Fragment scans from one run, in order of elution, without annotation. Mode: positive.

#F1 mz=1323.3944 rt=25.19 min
# Large (above 20% of base peak)
237.0793
# Small (below 20%)
238.0796,223.0637,341.0346,754.1080,658.1281,1267.9019,279.1531,908.8630,575.5665,1102.4036,155.9530,132.8489,172.1494,144.8245

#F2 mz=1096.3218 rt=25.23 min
# Large (above 20% of base peak)
1036.8156,1037.8289,1080.0447,930.8047,1061.7539,753.4774,1078.8204,1039.1528,816.6688,923.6975,820.7725,1012.4861,874.4820,879.6149,1014.9894,631.4387,418.2741,731.5685,1010.0746,789.7717,934.6044,1039.9886,660.7716,1024.4939,485.3370,725.5058,515.1821,865.6273,1077.7887,921.8094,838.6949,976.6002
# Small (below 20%)
1017.6094,826.5267,431.1661,387.1722

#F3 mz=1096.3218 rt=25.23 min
# Large (above 20% of base peak)
1037.7091,788.5975,1036.5890,1078.4865,1079.2305,815.7384,817.2659,785.6046,787.6064,814.7281,730.5706,502.6900,786.8076,1011.7676,954.8485,715.7493,564.7904,745.7922,471.9518,867.7003,813.7604,1013.8539,1075.8463
# Small (below 20%)
430.1828,732.6862,944.5912,751.8762,1024.3409,838.9245,914.9514,810.9031,494.4609,769.9359,993.8003,725.5325,403.1707

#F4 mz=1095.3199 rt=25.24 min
# Large (above 20% of base peak)
1035.7297,1077.4607,1010.6743,813.7130,1036.7258,785.6711,1075.4622,787.5590,1037.9259,428.2444,1034.3628,1012.9178,1013.9070,1078.4296,838.4875,788.6597,985.4766
# Small (below 20%)
911.8864,814.5701,753.5452,952.4692,786.4841,989.6169,743.9955,1059.3810,557.3622,929.1476,956.0543,972.6754,429.2896,757.7100,824.7335,1080.0028,963.9453,942.3818,871.7949

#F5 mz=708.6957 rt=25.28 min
# Large (above 20% of base peak)
650.6549,632.6528
# Small (below 20%)
690.8127

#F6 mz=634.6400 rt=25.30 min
# Large (above 20% of base peak)
265.2720,264.2686,266.2749,283.2825
# Small (below 20%)
616.6372,282.2790,253.2719,252.2687,368.3885,284.2847,634.6429

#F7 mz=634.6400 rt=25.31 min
# Large (above 20% of base peak)
616.6985,265.2927,264.2986,266.2747
# Small (below 20%)
615.8793,604.6852

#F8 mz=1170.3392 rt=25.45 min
# Large (above 20% of base peak)
1152.0204,1096.2285,1140.9276,1110.5596,887.6577,1059.0410,776.6088,1120.4011,1112.9501,445.2711,1104.5447,1135.1453

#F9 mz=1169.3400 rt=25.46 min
# Large (above 20% of base peak)
1084.8918,1136.7701,1111.8118,1151.2867,741.5340,1033.1700,853.3126,1123.1697,1110.8386,1097.1504,842.5548,1053.7966,1095.4703,809.7932,727.6686,751.3293,754.6221,401.2112,925.0565,1152.2140,1110.1665
# Small (below 20%)
1009.7949,815.3369

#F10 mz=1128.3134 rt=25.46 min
# Large (above 20% of base peak)
221.0845,149.0449,355.0699,225.0429,299.0616,359.0282,281.0508,341.0182,285.0098,356.0705,239.0952,360.0286,342.0186,415.0372,300.0621,344.9760,282.0521
# Small (below 20%)
400.9845,222.0849,266.9990,226.0433,429.0895,416.0370,167.0552,286.0106,207.0325,147.0656,401.9845,326.9659,430.0877,240.0957,150.0436,345.9793,418.9962,209.0116,324.9855

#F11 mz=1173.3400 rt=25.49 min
# Large (above 20% of base peak)
1155.2590,627.9807,371.1325,1148.7703,725.5222,1097.1066,971.9943,779.7684,1137.5170,357.2072,1070.9188,726.5323,526.2952
# Small (below 20%)
1033.6969

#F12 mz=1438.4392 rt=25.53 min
# Large (above 20% of base peak)
1378.2195,1381.2217,1207.0677,1402.5892,1308.8259,1420.1316,1008.9919,1112.3416,1352.1493,1106.4807,1367.0350,1036.3469,1353.2854,1421.0283,1380.3588,884.6156,944.8828,1163.9885,1287.0903,1410.9498,1156.0398,1403.2245,1268.2808,1300.2402
# Small (below 20%)
629.6212,799.5800,1099.9578,1243.8586,1406.9545,457.6761,1251.5458,1305.9608,1322.5984,904.6271,1188.0719,1280.7250

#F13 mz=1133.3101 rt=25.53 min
# Large (above 20% of base peak)
149.0448,221.0846,225.0428,355.0702,299.0612,357.0671,361.0267,283.0477,356.0707,281.0512,359.0286,222.0860,285.0092,343.0151,341.0184,227.0397,223.0803,300.0627,301.0580,360.0284,342.0176,282.0530,151.0418,287.0068,358.0689,226.0431,362.0271,239.0954,286.0110,150.0441
# Small (below 20%)
417.0389,167.0557,344.0171,416.0381,240.0952,418.0316

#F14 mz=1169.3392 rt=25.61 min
# Large (above 20% of base peak)
1147.3022,1152.7047,565.2473,1110.8168,836.7116,1152.0280,1010.4683,891.0472,1140.0696,1085.3715,825.7896,987.3379,1099.2579,1112.3405,905.1301,837.6444,868.3670,1054.6682,511.1890,913.9700,1052.7029,1097.7277,1102.2615,1096.7357,1128.5433,558.3121,1068.0624
# Small (below 20%)
870.3963,897.6938,1035.5121

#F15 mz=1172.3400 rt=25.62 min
# Large (above 20% of base peak)
1154.7625,837.8754,1112.5612,809.6978,838.7664,964.8521,983.1380,1046.6219,1141.7344,999.6091,1078.6940,1129.2012,919.7372
# Small (below 20%)
917.8145,1110.1852,756.7681,1086.7694,993.1591,1072.3484,866.7288

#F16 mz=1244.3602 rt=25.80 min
# Large (above 20% of base peak)
1226.1511,832.6811,1185.5643,1237.0410,1225.3080,1208.6414,1114.2955,880.0941,613.7145,661.7635
# Small (below 20%)
1227.1427,837.9462

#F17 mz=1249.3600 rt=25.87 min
# Large (above 20% of base peak)
1231.9214,1215.7249,1213.8046,1211.7101,885.6057,724.8076,912.8571,1189.3717,1191.0609,899.9598,995.9940,887.6450,1218.6339,1230.7896,1186.9672
# Small (below 20%)
1048.0671,1130.8987,1159.0627,1056.9183,775.4753,1206.3217,1196.4619,1225.8262,1188.6548,1061.3143,1079.9479,1129.9656,649.6681

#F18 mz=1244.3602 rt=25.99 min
# Large (above 20% of base peak)
1227.0028,897.5626,1160.8718,1227.9243,1209.5465,617.7382,1199.5630,1113.9967,1102.3174,1205.7153,882.2141,1138.7594,868.4220,1147.7229,312.1775,963.4783,1126.9805,753.6945,604.4973,1049.3824,371.1371,1091.8975
# Small (below 20%)
1070.3899,919.6163,998.7005,1109.8295,509.4618,1214.9495,1186.2241,816.2534,989.7220,1201.8481,1153.9452,1122.6416,1185.2596,653.3901

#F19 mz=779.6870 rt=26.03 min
# Large (above 20% of base peak)
744.7222,779.6927,762.6005,573.5173,523.4220
# Small (below 20%)
655.7336,721.6332,761.5928,744.0656,732.7636,574.6316,524.4771,654.7811,508.5876,719.6307

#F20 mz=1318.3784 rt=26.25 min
# Large (above 20% of base peak)
1275.3385,1301.4712,1262.5881,973.8519,1267.9830,1023.1320,1304.5635,1105.9689,486.4193,1303.0010,848.9460,1149.1302,1257.1429,1261.7258,1258.0662

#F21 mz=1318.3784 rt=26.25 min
# Large (above 20% of base peak)
1215.0509,1301.2493,1216.2369,1260.5654,1201.9786,1258.2637,762.6146,690.5466,1233.0540,1235.9840,1249.9469,1184.2268,974.9562,1273.4738,1243.0148,1301.9015

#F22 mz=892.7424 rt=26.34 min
# Large (above 20% of base peak)
547.4969,875.7307,573.5045,317.2050,571.5245,597.5073
# Small (below 20%)
621.5152,619.5530,595.5184,635.5109,647.5513,311.2446,593.5301,318.2065,636.5027,611.4877,857.7339,545.5040,598.5288,599.6139,623.5426,577.6270,285.2014,575.4963

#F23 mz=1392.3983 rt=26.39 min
# Large (above 20% of base peak)
1308.9417,1375.1237,1349.4987,1351.3560,1331.3971,953.0100,1088.0813,884.2882,1067.5795,515.1065,683.8032,1361.4274,1296.0870,1304.5544,1376.7487,1346.6460,1095.2281,987.6542,1329.9904
# Small (below 20%)
1261.9080,862.5699,493.1982,1238.8574,1111.7726

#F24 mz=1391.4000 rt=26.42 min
# Large (above 20% of base peak)
1375.0149,1260.1681,1373.4027,1329.8625,1315.3596,1334.3971,1326.3616,1181.1266,1331.5448,1111.2001,1285.9138,1362.8003,1262.2488,838.0377,488.5132,910.1926,1089.0216,1359.5707,1233.5518,1347.5654,900.9475
# Small (below 20%)
1261.3785,475.3918,1356.4285,1374.3855,1199.1438,1273.9042

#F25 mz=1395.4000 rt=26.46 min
# Large (above 20% of base peak)
784.4521,1388.5601,1377.3546,1335.6843,1363.0018,1378.2255,1322.9714,535.5872,544.1244
# Small (below 20%)
1207.1564

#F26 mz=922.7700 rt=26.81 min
# Large (above 20% of base peak)
905.8275,601.5934,600.5823,602.5851,603.5820
# Small (below 20%)
904.8425,599.6059,625.5625,624.5640,623.5604,626.5967,627.5944,574.5481,622.5669,575.5410,887.8077,576.6108,573.5984

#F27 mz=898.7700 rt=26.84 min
# Large (above 20% of base peak)
881.7898,600.5379,601.5286,880.9086
# Small (below 20%)
599.5833,598.5820,863.7715

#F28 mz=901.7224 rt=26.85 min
# Large (above 20% of base peak)
621.5160
# Small (below 20%)
622.4918,619.5430,623.5236,599.5200

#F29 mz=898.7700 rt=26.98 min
# Large (above 20% of base peak)
881.7302,601.5005
# Small (below 20%)
599.4889,600.4907,602.4922,603.5057,598.4756,880.7745,863.7335

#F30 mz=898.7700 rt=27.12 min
# Large (above 20% of base peak)
881.8113,576.5855,577.5653,575.6056
# Small (below 20%)
625.5699,880.8628,624.5579,601.5587,600.5504,863.7837,599.5648

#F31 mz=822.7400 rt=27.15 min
# Large (above 20% of base peak)
522.4543,523.4157,551.4531,549.4568,550.4800,548.4771,577.4697,805.6855,576.4909,521.4296,579.4878,605.5266
# Small (below 20%)
547.4308,578.5005,604.5157,525.4518,575.5295,524.4480

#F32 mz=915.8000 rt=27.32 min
# Large (above 20% of base peak)
611.4900,633.5941,659.4626,898.7335,635.7050,897.7827,634.5093,647.4640,645.4351,585.5035,673.6036
# Small (below 20%)
636.4250,660.3691,586.5778,587.6091,617.8661,612.5120,623.5177,619.7361,575.4833,592.6134,583.6360,588.4424,599.6306,651.6782,616.6936,637.4760,602.6818,675.7796,627.3474,661.5931,590.6232,613.5917,621.8933,521.5264,755.9916

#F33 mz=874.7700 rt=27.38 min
# Large (above 20% of base peak)
857.7932,601.5263,577.5079,576.5122,600.5327
# Small (below 20%)
575.5103,579.5204,578.5374,839.7617,574.5214,857.0206,599.5254,603.5391,602.5397

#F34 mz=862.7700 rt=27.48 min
# Large (above 20% of base peak)
845.7862,565.5598,564.5484,563.5569,603.5966,589.5564,602.6133,562.5710,588.5795,577.5528,576.5787
# Small (below 20%)
827.8787,575.5573,561.5937,591.5753,587.5781,601.5825,590.6072,574.5514

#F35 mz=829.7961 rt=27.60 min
# Large (above 20% of base peak)
570.5466,523.4721
# Small (below 20%)
225.2213,272.2963,95.0852,109.1010

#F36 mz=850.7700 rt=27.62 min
# Large (above 20% of base peak)
551.5294,550.5416,577.5568,576.5673,579.5653,578.5704,833.8086,549.5632,605.5894
# Small (below 20%)
575.5646,604.5685,833.1263

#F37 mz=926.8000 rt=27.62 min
# Large (above 20% of base peak)
909.7785,604.5184,605.5229,603.5499,627.5416,626.5375
# Small (below 20%)
908.8311,625.5197,578.5019,653.5421,652.5460,624.5095,891.7674,579.4936,628.5687,629.5505,602.5034

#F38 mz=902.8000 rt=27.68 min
# Large (above 20% of base peak)
603.5660,602.5679,885.8207,604.5598,605.5453,601.5495
# Small (below 20%)
884.8337,867.8723

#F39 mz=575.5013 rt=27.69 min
# Large (above 20% of base peak)
575.4993,319.2684,263.2066,313.2632,239.2077
# Small (below 20%)
237.2161,265.2469,501.4850,245.2197,149.1070,163.1145,135.0775,339.2941,137.0995,175.1099,247.2347,519.4738,121.0924,123.0760,177.1278,301.2719,311.2822,161.1304,219.2126,147.0630,321.2748,335.3066,483.4809,189.1884,221.1919,165.1473,151.0989,235.1722,133.0515,249.1020,130.9544

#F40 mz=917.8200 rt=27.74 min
# Large (above 20% of base peak)
899.9740,647.5922,635.5990,613.5646,577.5375,899.3153,614.6155,618.6908,601.6699,648.7924,621.6432
# Small (below 20%)
609.6348,550.2861,616.7233,339.2623,871.7994,575.4799,636.6124,328.2375,599.4589,675.5717,888.9714,619.6223,612.7160,579.1481,604.5146,549.4720,660.4413

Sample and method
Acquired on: LTQ Velos ETD
Sample: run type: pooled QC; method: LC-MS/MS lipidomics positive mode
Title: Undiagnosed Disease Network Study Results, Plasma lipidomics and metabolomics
